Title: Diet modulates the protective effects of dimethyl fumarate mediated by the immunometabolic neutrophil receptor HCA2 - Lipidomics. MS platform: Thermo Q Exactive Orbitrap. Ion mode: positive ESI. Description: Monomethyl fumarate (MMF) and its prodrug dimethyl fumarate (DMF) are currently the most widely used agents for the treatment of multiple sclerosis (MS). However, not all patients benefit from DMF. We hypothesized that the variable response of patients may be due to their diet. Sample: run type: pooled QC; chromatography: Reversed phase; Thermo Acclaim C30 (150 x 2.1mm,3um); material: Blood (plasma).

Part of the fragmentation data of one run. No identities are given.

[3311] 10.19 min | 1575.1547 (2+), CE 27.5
mz,intensity
534.3814,10
607.5077,22
608.5141,18
623.5060,86
624.5093,54
633.5220,13
731.5032,100
732.5049,75
735.5011,12
747.4941,45
748.5026,34
757.5179,14
790.5762,61
791.5824,36
794.5798,22
806.5737,55
807.5712,34
816.5990,15
1006.2510,13
1024.4181,14
1052.5149,14
1419.9821,13

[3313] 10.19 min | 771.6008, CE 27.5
mz,intensity
86.0968,5
91.9506,4
184.0740,100
185.0775,26
186.0785,18

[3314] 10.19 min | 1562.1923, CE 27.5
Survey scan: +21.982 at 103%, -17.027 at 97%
mz,intensity
124.9999,2
146.9819,5
184.0739,100
198.0896,3
607.5132,4
611.5051,6
623.5082,3
731.5027,8
735.4941,3
757.5157,2
790.5735,3
794.5838,4

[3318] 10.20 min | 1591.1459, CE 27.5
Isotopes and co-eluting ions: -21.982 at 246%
mz,intensity
146.9823,56
184.0739,100
185.0773,13
198.0894,9
313.2727,10
589.5159,5
601.5264,10
611.5071,17
612.5022,6
623.5034,87
624.5060,51
649.5195,11
735.5009,8
747.4926,30
748.4973,25
794.5853,10
806.5668,26
807.5737,17
832.5936,6
1081.2476,6
1270.5323,6
1374.8374,6

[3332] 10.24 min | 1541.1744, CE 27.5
mz,intensity
125.0008,4
146.9827,3
184.0740,100
185.0771,5
198.0903,2

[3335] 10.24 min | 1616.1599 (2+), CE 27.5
mz,intensity
270.3832,4
460.5130,5
519.8740,5
575.0867,6
623.5023,100
624.5076,15
627.5426,9
649.5201,75
731.5006,8
735.5006,6
746.6132,5
747.4980,51
748.5051,10
758.5286,7
773.5180,40
806.5705,73
807.5706,8
832.5858,51

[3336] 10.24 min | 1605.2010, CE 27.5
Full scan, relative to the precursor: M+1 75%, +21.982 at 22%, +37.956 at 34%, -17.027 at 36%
mz,intensity
125.0000,3
146.9822,13
184.0740,100
185.0777,5
198.0901,3
611.5032,2
623.5028,11
624.5082,7
649.5156,7
650.5276,4
747.4995,6
748.4988,4
773.5139,2
774.5176,3
794.5883,2
806.5727,4
807.5808,3

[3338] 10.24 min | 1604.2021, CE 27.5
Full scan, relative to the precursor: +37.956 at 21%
mz,intensity
124.9996,4
146.9822,17
184.0739,100
198.0892,4
601.5200,3
611.5043,5
623.5033,24
624.5089,11
649.5203,10
650.5242,4
735.5026,2
747.4956,8
748.4972,4
773.5145,4
794.5960,4
806.5693,9
807.5760,5
832.5898,4

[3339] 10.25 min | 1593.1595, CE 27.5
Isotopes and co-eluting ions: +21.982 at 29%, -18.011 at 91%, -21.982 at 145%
mz,intensity
125.0000,4
146.9824,10
184.0740,100
185.0774,4
198.0893,3
602.5226,2
611.5052,3
623.5049,11
624.5039,11
625.5142,6
649.5252,5
650.5294,2
747.5027,4
748.5075,4
749.5099,3
806.5730,5
808.5810,2

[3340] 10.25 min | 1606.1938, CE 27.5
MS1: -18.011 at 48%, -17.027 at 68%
mz,intensity
124.9997,4
146.9822,8
184.0739,100
185.0770,5
198.0891,2
623.5028,7
624.5049,6
649.5168,3
807.5776,2

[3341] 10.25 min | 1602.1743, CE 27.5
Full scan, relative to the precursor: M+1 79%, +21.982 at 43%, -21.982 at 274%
mz,intensity
146.9823,28
184.0740,100
198.0905,10
611.5112,8
623.5024,34
624.5020,21
625.5153,7
627.5552,6
633.5249,7
634.5304,9
649.5182,12
650.5231,11
731.5003,9
747.4987,13
748.5012,8
757.5160,14
758.5225,12
759.5161,5
806.5735,13
807.5787,8
816.5933,6
1043.7933,6

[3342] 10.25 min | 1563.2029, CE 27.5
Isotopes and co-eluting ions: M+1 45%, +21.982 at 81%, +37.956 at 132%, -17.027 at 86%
mz,intensity
125.0000,2
146.9820,5
184.0740,100
185.0772,4
198.0900,2
497.0041,2
623.5049,7
731.5018,3
806.5748,3
1039.6271,2

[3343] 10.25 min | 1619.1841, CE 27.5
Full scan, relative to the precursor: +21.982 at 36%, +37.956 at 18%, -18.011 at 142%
mz,intensity
124.9997,3
146.9823,6
184.0739,100
185.0778,6
623.5054,8
624.5084,5
649.5209,2
650.5272,2
747.4996,3
806.5668,3
807.5728,3

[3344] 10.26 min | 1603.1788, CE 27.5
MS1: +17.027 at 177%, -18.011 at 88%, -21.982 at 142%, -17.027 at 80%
mz,intensity
146.9823,26
184.0739,100
185.0774,4
198.0888,7
313.2776,4
381.9000,4
601.5201,9
611.5096,6
623.5027,46
624.5095,13
633.5297,5
649.5201,20
650.5222,7
747.4937,17
748.4924,6
757.5186,6
758.5198,7
773.5063,8
774.5244,4
784.2864,5
806.5695,15
807.5730,8

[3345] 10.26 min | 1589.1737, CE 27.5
mz,intensity
146.9819,23
184.0739,100
185.0774,6
198.0892,6
240.8334,3
274.9052,2
335.0734,3
436.5418,3
623.5018,29
624.5077,9
633.5271,9
718.4134,4
747.4977,7
748.5013,6
757.5203,8
794.5915,4
806.5728,7
1077.0887,4

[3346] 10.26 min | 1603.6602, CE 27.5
mz,intensity
146.9823,27
184.0740,100
185.0775,4
198.0893,9
313.2748,3
601.5209,5
611.5071,6
623.5026,46
624.5062,16
649.5211,13
650.5238,5
747.4948,19
748.5020,6
758.5233,5
773.5151,4
795.0148,3
806.5712,13
807.5755,6
823.3845,4
832.5842,6
833.5954,5
1277.8722,3

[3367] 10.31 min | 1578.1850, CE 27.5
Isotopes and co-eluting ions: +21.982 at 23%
mz,intensity
124.9996,3
146.9822,3
184.0739,100
198.0895,2
623.5016,5
794.6055,3

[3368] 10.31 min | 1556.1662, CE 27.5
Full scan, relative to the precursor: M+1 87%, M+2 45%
mz,intensity
124.9995,3
184.0739,100
623.5016,3
747.4954,2
772.5845,2
784.5896,3

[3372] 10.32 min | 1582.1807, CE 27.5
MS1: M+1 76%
mz,intensity
125.0001,2
146.9814,3
184.0739,100
185.0770,5
623.5036,4
673.5219,2
714.3575,2

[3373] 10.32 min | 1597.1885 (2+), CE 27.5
mz,intensity
353.9604,21
468.6827,22
505.3619,28
623.5053,83
624.5098,37
747.4970,59
748.5042,30
785.5905,38
806.5682,100
807.5654,30
811.5961,41
847.8469,25
856.5937,35
1007.3627,30
1283.4878,27

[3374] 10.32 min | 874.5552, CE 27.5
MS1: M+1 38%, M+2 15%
mz,intensity
74.0609,3
86.0966,32
90.9037,3
91.9522,27
146.9820,49
162.9564,9
313.2742,6
539.2432,4
601.5198,11
623.5030,100
647.4785,3
673.7613,4
747.4936,27
752.3312,5
772.2208,4
806.5664,18

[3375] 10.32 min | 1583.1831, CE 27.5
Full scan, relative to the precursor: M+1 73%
mz,intensity
125.0000,2
146.9820,4
184.0739,100
185.0766,4
572.5272,2
623.5019,4
658.6129,2
674.5238,3
786.6038,2
1101.2520,2

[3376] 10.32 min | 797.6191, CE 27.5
mz,intensity
86.0967,5
91.9524,4
184.0740,100
185.0775,21
186.0786,12

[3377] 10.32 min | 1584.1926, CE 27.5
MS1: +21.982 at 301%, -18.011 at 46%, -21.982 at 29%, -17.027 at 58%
mz,intensity
124.9998,3
146.9819,3
184.0739,100
185.0768,6
198.0894,2
313.2712,2
597.2767,2
623.5056,4
631.7826,2
726.9075,2
1051.3309,2

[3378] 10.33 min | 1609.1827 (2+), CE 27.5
mz,intensity
306.5384,15
382.9342,17
623.5051,100
624.5099,29
673.5221,85
674.5256,25
747.4957,50
797.5164,49
798.5109,24
806.5743,66
807.5775,37
834.6154,20
856.5808,49
857.5857,21
933.4330,21

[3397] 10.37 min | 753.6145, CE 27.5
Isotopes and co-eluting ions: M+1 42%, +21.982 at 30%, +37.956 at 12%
mz,intensity
86.0967,7
91.9503,2
146.9822,4
184.0740,100
570.5246,13
694.5179,4

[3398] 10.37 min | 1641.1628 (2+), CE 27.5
mz,intensity
573.4874,4
601.5208,3
623.5027,60
624.5058,27
649.5222,4
651.5391,9
652.5375,6
673.5184,100
674.5223,58
697.4779,4
747.4952,28
748.4968,18
756.5537,9
797.5101,56
798.5128,32
806.5696,36
807.5742,25
856.5858,45
857.5882,34
1687.6855,3
2188.8391,3
3082.8628,4

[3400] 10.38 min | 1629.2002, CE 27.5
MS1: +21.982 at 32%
mz,intensity
124.9997,4
146.9821,8
184.0739,100
185.0771,5
198.0892,4
623.5010,4
649.5215,4
673.5176,14
674.5202,6
797.5176,6
798.5254,3
856.5935,4

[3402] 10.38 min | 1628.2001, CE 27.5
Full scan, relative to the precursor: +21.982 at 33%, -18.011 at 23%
mz,intensity
124.9999,3
146.9822,7
184.0739,100
198.0893,5
570.5295,2
611.5052,4
623.4993,2
649.5145,3
673.5189,16
674.5252,4
773.5093,2
794.6083,4
797.5128,6
856.5815,3

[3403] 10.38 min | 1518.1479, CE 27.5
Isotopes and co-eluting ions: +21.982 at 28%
mz,intensity
125.0006,4
184.0739,100
185.0775,6

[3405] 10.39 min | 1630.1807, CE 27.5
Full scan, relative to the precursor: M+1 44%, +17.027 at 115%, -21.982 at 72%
mz,intensity
125.0003,3
146.9823,10
184.0740,100
185.0768,6
198.0889,5
623.5039,4
649.5193,3
673.5192,13
674.5244,9
675.5359,2
697.4840,2
797.5138,4
798.5177,3
834.6052,2
856.5844,4
857.5908,3

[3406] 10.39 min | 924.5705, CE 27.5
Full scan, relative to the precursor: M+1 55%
mz,intensity
86.0967,23
91.9476,6
91.9540,11
116.9802,3
146.9821,36
208.2000,2
477.3070,2
513.2427,3
651.5349,13
673.5189,100
797.5089,26
856.5847,10
915.5847,2

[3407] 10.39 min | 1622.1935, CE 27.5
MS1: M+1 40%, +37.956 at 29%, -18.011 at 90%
mz,intensity
125.0001,3
146.9821,4
184.0740,100
185.0774,16
186.0778,5
198.0895,3
673.5189,5
674.5171,3
867.7362,2

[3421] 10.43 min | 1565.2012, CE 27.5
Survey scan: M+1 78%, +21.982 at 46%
mz,intensity
124.9996,3
146.9818,4
184.0740,100
834.6066,2

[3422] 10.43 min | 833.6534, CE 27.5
mz,intensity
86.0968,8
91.9528,4
146.9822,7
184.0741,100
650.5231,7

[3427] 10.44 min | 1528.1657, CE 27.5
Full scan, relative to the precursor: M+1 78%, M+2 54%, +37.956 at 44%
mz,intensity
111.7004,2
124.4406,2
125.0003,3
146.9825,6
184.0740,100
198.0898,3
427.6027,2
697.4792,3

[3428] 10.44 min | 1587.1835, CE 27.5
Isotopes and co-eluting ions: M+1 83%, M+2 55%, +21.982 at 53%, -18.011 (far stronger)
mz,intensity
125.6250,3
132.0057,3
146.9817,13
182.4384,4
184.0739,100
185.0769,6
198.0894,7
289.0670,5
307.2632,5
420.4803,5
528.7868,6
570.5234,43
673.5227,22
694.5126,30
753.5966,13
797.5121,9
808.3751,6
856.6024,6
1282.3969,6
1451.1765,7

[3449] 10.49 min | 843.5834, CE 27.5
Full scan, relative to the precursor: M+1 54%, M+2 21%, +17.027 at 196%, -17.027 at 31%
mz,intensity
74.8729,10
91.9533,100
146.9823,32
195.8666,14
806.3871,17

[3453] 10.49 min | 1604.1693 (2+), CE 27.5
mz,intensity
519.2162,16
551.5007,16
573.4935,30
599.5051,83
600.5137,21
649.5149,32
673.5197,100
674.5226,66
697.4851,39
698.4803,23
723.4994,68
756.5551,51
782.5714,89
783.5734,28
797.5088,89
798.5179,41
807.5835,19
856.5875,82
857.5853,23
877.8407,18
1103.0917,18
1282.6519,18

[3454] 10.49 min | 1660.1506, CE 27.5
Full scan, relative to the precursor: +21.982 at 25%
mz,intensity
146.9820,4
147.4418,3
153.6842,2
184.0739,100
225.0504,3
225.0764,3
247.0999,3
300.3898,3
356.8809,4
649.5227,7
653.6494,4
673.5194,6
723.5035,4
782.5773,6
1077.9863,5
1089.7206,4
1249.8945,5

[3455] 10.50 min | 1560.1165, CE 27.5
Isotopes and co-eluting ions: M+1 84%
mz,intensity
125.0000,3
146.9820,7
184.0740,100
200.6295,3
267.8947,2
308.3837,2
599.5059,6

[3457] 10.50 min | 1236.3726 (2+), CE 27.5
mz,intensity
171.0227,6
204.0486,6
281.0590,8
326.9685,8
377.1424,7
579.7690,9
599.5062,27
673.5189,100
674.5284,29
723.4920,16
782.5760,22
797.5181,47
798.5151,17
856.5858,46
857.5876,13
1020.7526,9
1183.9150,11
1325.9491,10
1955.8141,11

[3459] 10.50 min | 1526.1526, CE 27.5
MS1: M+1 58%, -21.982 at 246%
mz,intensity
146.9823,23
154.0970,7
184.0741,100
186.0784,8
198.0913,7
383.0245,7
461.8661,7
506.9389,9
599.4994,13
640.1769,7
707.4931,14
739.5863,9
766.5659,8

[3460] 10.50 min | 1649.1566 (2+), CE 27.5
mz,intensity
343.0149,21
411.7025,25
724.5027,34
760.5888,100
782.5750,43
1307.7750,38
2133.6956,34
2891.3269,35

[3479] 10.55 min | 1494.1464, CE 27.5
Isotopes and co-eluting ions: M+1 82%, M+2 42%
mz,intensity
125.0003,3
184.0740,100
760.5889,2

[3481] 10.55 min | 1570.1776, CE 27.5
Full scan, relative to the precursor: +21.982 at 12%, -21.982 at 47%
mz,intensity
125.0002,3
184.0740,100
185.0775,6
198.0894,2

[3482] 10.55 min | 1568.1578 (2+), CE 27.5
mz,intensity
467.2555,7
577.5237,23
599.5036,67
600.5070,18
625.5177,36
649.5240,13
673.5252,12
674.5270,10
723.4947,67
724.5023,12
734.5724,21
749.5131,29
760.5917,16
782.5704,100
783.5748,20
784.5895,9
808.5865,40
834.6050,29
947.3154,7
1480.0856,8
1554.2164,9
2253.2610,9

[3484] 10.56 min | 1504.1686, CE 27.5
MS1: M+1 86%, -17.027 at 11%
mz,intensity
125.0001,2
184.0739,100
744.5847,2

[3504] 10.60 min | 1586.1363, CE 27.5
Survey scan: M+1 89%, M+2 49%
mz,intensity
124.9997,3
184.0739,100

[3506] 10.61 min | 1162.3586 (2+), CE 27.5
mz,intensity
168.4254,2
198.0895,3
203.5761,2
226.5312,2
233.5574,3
271.2496,3
459.1849,3
467.2564,4
531.0934,3
577.5195,28
599.5021,93
600.5052,6
678.5328,3
723.4962,76
782.4257,4
782.4492,2
782.5698,100
783.5729,9
1275.6765,4

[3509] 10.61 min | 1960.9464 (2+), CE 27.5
mz,intensity
389.0439,8
578.5253,11
599.5029,58
600.5079,30
657.7093,7
673.5200,19
674.5284,16
723.4998,52
724.5015,37
749.1019,8
782.5681,100
783.5749,44
784.5766,11
797.5150,13
798.5177,13
856.5930,13
3330.3613,11

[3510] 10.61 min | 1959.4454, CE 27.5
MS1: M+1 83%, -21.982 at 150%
mz,intensity
146.9825,73
170.4909,9
184.0740,34
198.0892,14
238.8985,13
266.4239,12
577.5208,41
599.5029,100
600.5088,26
673.5222,40
723.4921,71
724.5018,22
782.5678,66
783.5804,40
856.5772,20

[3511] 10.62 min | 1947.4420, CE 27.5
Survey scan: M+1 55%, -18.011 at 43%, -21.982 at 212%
mz,intensity
134.5424,11
146.9817,58
156.8818,11
184.0740,90
198.0887,24
255.2677,15
260.5655,12
380.3585,15
577.5197,21
599.5024,100
723.4973,33
782.5721,56

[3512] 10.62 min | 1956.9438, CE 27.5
mz,intensity
146.9824,52
147.7636,8
184.0739,65
208.0901,7
299.7147,9
328.9105,9
354.2093,14
414.1104,11
441.3459,10
577.5198,22
578.5222,12
599.5040,100
600.5095,26
622.3434,12
723.4950,60
724.5013,25
782.5704,80
783.5754,33
875.7545,11
915.8051,13
1231.3600,15
1332.6510,13

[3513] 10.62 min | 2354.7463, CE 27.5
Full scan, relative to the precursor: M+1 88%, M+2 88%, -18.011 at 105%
mz,intensity
184.0736,100
198.0899,11
226.6669,7
237.6935,7
264.1658,8
311.8086,8
400.9674,8
410.0823,9
599.5084,12
630.0400,9
652.8889,10
673.5257,11
723.4962,17
724.5064,15
782.5738,38
783.5729,20
994.0685,11
1536.5397,12

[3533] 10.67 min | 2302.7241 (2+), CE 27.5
mz,intensity
577.5212,13
578.5243,3
599.5030,46
600.5067,9
723.4959,50
724.4995,11
774.6028,5
782.5698,100
783.5726,27
784.5751,2
1542.1516,10
1543.1608,7

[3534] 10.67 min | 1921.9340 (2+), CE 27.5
mz,intensity
467.2552,2
577.5212,18
578.5223,4
599.5029,61
600.5062,16
723.4963,56
724.5000,16
774.6011,3
782.5698,100
783.5727,32
784.5730,4
1542.1552,6
1543.1488,5

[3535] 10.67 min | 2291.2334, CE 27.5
mz,intensity
184.0740,100
185.0774,3
198.0891,10
577.5212,15
578.5258,3
599.5041,34
600.5035,12
694.1418,2
723.4956,29
724.4984,7
760.5865,9
761.5920,3
782.5686,43
783.5745,13
784.5741,4
1288.3744,2
1960.3528,2

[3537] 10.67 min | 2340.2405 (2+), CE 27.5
mz,intensity
354.1367,4
577.5179,11
599.5023,46
600.5072,17
673.5206,11
723.4970,61
724.5012,17
782.5699,100
783.5771,42
784.5809,14
797.5179,7
856.5872,16
1041.5385,6
1044.3572,6
1542.1432,7
1980.6147,8
3414.8862,8

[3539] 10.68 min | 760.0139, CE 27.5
mz,intensity
86.0964,5
184.0734,100
